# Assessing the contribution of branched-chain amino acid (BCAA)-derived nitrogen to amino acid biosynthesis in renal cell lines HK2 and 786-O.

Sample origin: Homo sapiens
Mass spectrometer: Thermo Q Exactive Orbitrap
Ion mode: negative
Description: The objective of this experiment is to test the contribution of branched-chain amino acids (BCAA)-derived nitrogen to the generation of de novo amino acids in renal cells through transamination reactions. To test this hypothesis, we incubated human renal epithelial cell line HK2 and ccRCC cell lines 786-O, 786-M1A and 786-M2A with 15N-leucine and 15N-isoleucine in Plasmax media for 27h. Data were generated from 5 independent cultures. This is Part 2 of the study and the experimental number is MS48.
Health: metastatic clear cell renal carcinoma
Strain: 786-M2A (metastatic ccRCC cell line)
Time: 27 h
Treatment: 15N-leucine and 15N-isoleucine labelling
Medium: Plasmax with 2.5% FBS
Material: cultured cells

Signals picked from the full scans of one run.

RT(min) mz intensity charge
12.63 156.005 9.7e4 -
12.63 118.998 9.0e4 -
12.63 211.133 8.3e4 -
12.63 196.923 6.8e4 -
12.63 271.999 6.0e4 -
12.63 139.975 5.7e4 -
12.65 238.910 1.6e5 -
12.65 95.976 1.0e5 -
12.65 363.124 9.3e4 -
12.65 158.009 8.8e4 -
12.65 224.762 5.5e4 -
12.67 136.962 6.5e5 -
12.67 536.068 2.5e5 1
12.67 265.147 1.1e5 -
12.67 403.555 8.8e4 2
12.67 222.764 7.4e4 -
12.69 532.840 3.2e5 -
12.69 249.149 1.6e5 -
12.69 94.030 7.4e4 -
12.69 382.550 6.6e4 -
12.69 371.065 5.3e4 -
12.71 179.884 2.3e5 -
12.71 425.080 1.4e5 -
12.71 127.076 1.4e5 -
12.71 319.043 7.6e4 -
12.71 426.078 5.4e4 -
12.73 200.986 1.5e5 -
12.73 223.028 8.8e4 -
12.73 75.009 6.4e4 -
12.73 157.050 6.4e4 -
12.75 84.009 7.3e5 -
12.75 158.943 1.9e5 -
12.75 554.822 1.7e5 -
12.75 652.799 1.4e5 -
12.75 112.040 1.2e5 -
12.75 646.782 8.7e4 -
12.75 450.828 7.9e4 -
12.75 434.803 5.8e4 -
12.75 582.809 5.7e4 -
12.75 668.764 5.5e4 -
12.78 259.022 8.6e5 1
12.78 97.959 1.5e5 -
12.78 116.035 1.1e5 -
12.78 356.989 1.0e5 -
12.78 574.796 6.0e4 -
12.80 275.088 3.1e5 1
12.80 356.999 2.7e5 -
12.80 294.871 1.8e5 -
12.80 276.085 1.6e5 -
12.80 548.805 6.3e4 -
12.80 139.023 5.6e4 -
12.82 98.964 1.7e5 -
12.82 642.788 7.2e4 -
12.82 137.035 5.8e4 -
12.84 138.970 7.3e5 -
12.84 198.898 2.7e5 -
12.84 80.965 2.0e5 -
12.84 176.943 7.6e4 -
12.84 201.975 5.6e4 -
12.86 198.893 5.2e5 1
12.86 303.083 6.6e4 -
12.86 99.008 5.8e4 -
12.88 194.900 8.7e5 -
12.88 176.889 1.3e5 -
12.88 742.067 9.2e4 1
12.88 180.882 6.6e4 -
12.88 130.087 6.0e4 -
12.90 138.970 9.5e5 -
12.90 196.887 1.4e5 -
12.90 219.164 9.3e4 -
12.92 105.936 7.1e5 -
12.92 125.900 2.3e5 -
12.92 196.866 1.7e5 -
12.92 118.918 7.3e4 -
12.92 309.506 5.5e4 -
12.92 207.014 5.4e4 -
12.95 121.029 7.8e5 -
12.95 129.092 6.1e5 -
12.95 354.838 3.6e5 1
12.95 254.875 7.7e4 -
12.95 570.786 6.9e4 -
12.97 118.951 5.7e5 -
12.97 80.965 2.0e5 -
12.97 99.925 5.7e4 -
12.97 309.100 5.5e4 -
12.99 402.994 5.0e5 -
12.99 289.067 1.7e5 -
13.01 236.023 8.4e4 -
13.01 414.804 6.4e4 -
13.03 88.988 4.3e5 -
13.03 282.962 4.2e5 -
13.03 186.964 1.3e5 -
13.03 456.846 1.2e5 -
13.03 576.803 8.5e4 -
13.03 179.019 7.7e4 -
13.03 180.066 5.6e4 -
13.05 403.991 8.7e4 -
13.05 212.834 6.9e4 -
13.05 674.780 5.8e4 -
13.07 480.981 1.0e5 -
13.07 180.981 7.1e4 -
13.09 371.537 6.6e5 2
13.09 744.083 3.7e5 1
13.09 107.934 3.0e5 -
13.09 284.910 2.3e5 1
13.09 274.056 2.3e5 -
13.09 80.965 2.2e5 -
13.09 209.030 2.1e5 -
13.09 196.941 8.0e4 -
13.11 121.029 7.7e5 -
13.11 154.965 7.0e5 -
13.11 129.092 5.7e5 -
13.11 85.029 4.6e5 1
13.11 112.985 9.2e4 -
13.11 296.819 7.0e4 -
13.11 334.839 6.9e4 -
13.14 282.952 6.0e5 -
13.14 194.927 3.6e5 -
13.14 254.903 2.7e5 -
13.14 588.074 1.9e5 1
13.14 216.919 9.3e4 -
13.14 625.946 7.7e4 -
13.14 350.891 7.4e4 -
13.14 262.962 6.0e4 -
13.14 275.053 5.5e4 -
13.14 332.880 5.4e4 -
13.16 174.937 4.0e5 -
13.16 196.885 2.2e5 -
13.16 118.942 1.7e5 -
13.16 252.914 1.0e5 -
13.16 272.914 9.2e4 -
13.16 92.025 7.8e4 -
13.16 100.040 6.5e4 -
13.18 85.029 5.3e5 1
13.18 96.966 1.4e5 -
13.18 196.922 6.3e4 -
13.18 314.895 5.6e4 -
13.20 103.999 5.8e5 -
13.20 116.928 5.6e5 -
13.20 264.942 5.6e5 -
13.20 129.092 5.6e5 -
13.20 111.008 5.2e5 1
13.20 367.018 4.0e5 -
13.20 612.142 1.7e5 1
13.20 368.013 1.1e5 -
13.20 270.925 9.1e4 -
13.20 348.902 9.0e4 -
13.20 99.926 7.3e4 -
13.20 148.964 6.9e4 -
13.20 346.055 6.8e4 -
13.20 213.185 6.5e4 -
13.20 263.974 6.3e4 -
13.22 266.900 3.4e5 -
13.22 611.144 2.5e5 -
13.22 324.918 2.0e5 -
13.22 305.068 1.6e5 2
13.22 352.967 1.4e5 -
13.22 234.157 8.7e4 -
13.22 261.072 8.6e4 -
13.22 176.926 8.2e4 -
13.22 219.186 7.7e4 -
13.24 105.936 6.1e5 -
13.24 527.954 5.4e5 1
13.24 264.951 2.5e5 -
13.24 244.952 2.3e5 -
13.24 94.993 1.2e5 -
13.24 334.957 1.1e5 -
13.24 248.054 7.2e4 -
13.24 88.004 6.4e4 -
13.24 157.050 6.1e4 -
13.26 123.902 6.2e5 -
13.26 275.871 2.3e5 -
13.26 263.475 2.3e5 -
13.26 125.900 2.2e5 -
13.26 226.941 1.3e5 -
13.26 322.929 1.3e5 -
13.26 254.990 5.7e4 -
13.28 116.928 5.9e5 -
13.28 247.056 1.8e5 -
13.28 276.072 1.3e5 -
13.28 603.964 1.1e5 1
13.28 543.934 7.8e4 -
13.30 352.849 3.9e5 -
13.30 276.869 8.4e4 -
13.30 335.101 6.6e4 -
13.32 252.924 4.1e5 -
13.32 527.972 9.8e4 -
13.32 272.923 6.1e4 -
13.35 129.092 6.2e5 -
13.35 125.900 2.0e5 -
13.35 402.010 1.3e5 -
13.35 430.826 8.9e4 -
13.35 348.912 5.2e4 -
13.37 105.936 6.2e5 -
13.37 103.999 5.3e5 -
13.37 274.056 2.6e5 -
13.37 330.901 1.7e5 -
13.37 228.920 1.2e5 -
13.37 273.001 7.6e4 -
13.37 390.868 6.5e4 -
